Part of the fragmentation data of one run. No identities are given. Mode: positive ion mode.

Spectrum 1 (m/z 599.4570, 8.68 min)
597.4553 50
596.4125 55
573.4077 45
559.3963 51
504.3109 41
372.7761 36
330.7049 43
289.2343 50
281.2450 100
279.2438 49
234.1789 41
231.1908 42
214.1515 73
190.9036 54
179.0046 66
175.1302 38
173.1188 42
141.1668 43
117.0942 68
115.1172 80
99.0850 45
87.0456 61

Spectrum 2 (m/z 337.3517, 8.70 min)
337.3469 100
335.1506 17
303.2729 15
281.1840 30
269.2995 23
269.2725 22
268.3039 18
267.2702 20
254.1372 17
239.2301 30
184.1748 14
183.2187 14
183.1575 30
173.0358 22
170.0356 21
155.1842 25
114.0918 19
111.1199 21
100.0761 22
85.1024 21
84.0922 22
81.0727 22

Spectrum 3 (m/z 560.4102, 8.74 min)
560.4074 100
543.4012 8
542.4025 31
406.3549 12
405.3516 28
295.2414 15
273.1930 6
267.2149 6
255.2096 8
253.1973 7
227.1815 7
215.1420 8
214.1667 7
213.1662 16
201.1681 5
185.1331 6
145.1006 5
138.0574 10
123.1166 7
120.0465 13
117.0888 7
81.0308 7

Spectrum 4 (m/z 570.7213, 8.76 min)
570.7172 100
568.4146 5
567.8990 9
567.4006 18
559.0981 4
545.3718 5
422.2628 5
411.1038 6
328.2061 4
273.6939 4
266.9945 5
261.1678 4
223.2086 5
215.1460 5
187.0572 4
185.1195 5
183.1213 4
147.1191 4
141.0682 5
117.0919 6
81.0323 6
80.9545 5

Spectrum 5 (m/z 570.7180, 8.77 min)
570.7237 100
569.1729 7
568.6044 7
568.4089 12
567.9013 14
567.3945 9
542.4090 7
541.7816 8
539.4270 16
393.9318 7
283.2723 10
282.2794 10
282.1909 8
233.1787 6
232.1333 7
215.1460 9
198.1490 8
157.1046 7
146.1100 7
117.0877 17
107.0842 7
101.0699 7

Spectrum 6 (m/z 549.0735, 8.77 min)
547.4084 18
546.8825 9
546.3868 14
545.8867 12
545.7220 11
545.3760 12
408.3446 12
329.2005 14
300.3222 9
282.2767 11
233.1778 26
233.0395 11
211.2216 9
175.1339 54
149.1337 9
146.1143 17
130.1230 10
118.0956 12
117.0930 100
108.0871 24
101.0960 11
77.0629 9

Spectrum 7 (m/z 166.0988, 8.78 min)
166.0985 100
148.0903 17
125.0847 5
124.9786 3
124.0880 69

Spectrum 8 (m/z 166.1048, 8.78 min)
148.0891 5
148.0715 6
137.1079 7
125.0688 12
124.0878 100
84.0460 21
79.0546 3

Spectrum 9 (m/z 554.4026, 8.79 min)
552.3613 11
551.7095 13
551.6340 16
545.3747 14
523.5365 11
389.2533 18
371.2408 14
331.2481 11
329.1925 14
315.2348 16
300.3083 13
273.1922 14
233.1744 43
232.1675 10
215.1380 16
187.1277 11
186.1275 57
175.1336 55
146.1119 23
137.1047 11
117.0928 100
81.0282 14

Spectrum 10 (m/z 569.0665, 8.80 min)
567.4064 100
567.3113 42
566.5867 65
551.5671 37
511.2666 37
409.7734 46
341.1931 37
312.3205 37
310.3051 65
305.8782 49
301.2998 35
291.2170 55
283.2841 80
282.2845 56
255.1483 39
244.1663 41
215.1430 61
214.1620 38
206.1387 62
131.0273 48
87.0480 48
81.0347 55

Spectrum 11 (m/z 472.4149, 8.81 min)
472.4158 100
452.1584 6
451.8768 7
443.4103 6
427.2650 6
413.8865 5
412.4195 6
363.2089 9
343.0529 6
341.3207 6
321.8528 5
316.2653 5
283.8175 7
283.1739 6
271.1587 7
189.0921 6
168.0366 7
161.1376 13
131.0704 6
125.1325 6
123.1224 9
117.0880 7

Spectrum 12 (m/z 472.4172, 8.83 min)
472.4170 100
443.4063 21
435.3706 29
434.4038 32
426.3806 45
421.3130 23
413.3822 23
363.1695 55
340.1713 22
315.3068 19
288.2583 23
284.8161 29
268.2491 23
267.1686 30
251.0515 23
235.2370 44
206.9657 28
195.9882 23
191.1913 37
121.0129 30
98.9831 54
85.1011 21

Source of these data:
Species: Homo sapiens
MS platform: maXis
Preparation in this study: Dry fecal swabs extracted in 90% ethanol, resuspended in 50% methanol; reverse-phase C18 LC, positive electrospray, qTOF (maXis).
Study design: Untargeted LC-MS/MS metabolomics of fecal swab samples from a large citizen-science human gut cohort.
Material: feces
Clinical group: unhealthy (not otherwise specified)
Extract: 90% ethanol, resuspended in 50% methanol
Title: AmericanGut3K dataset
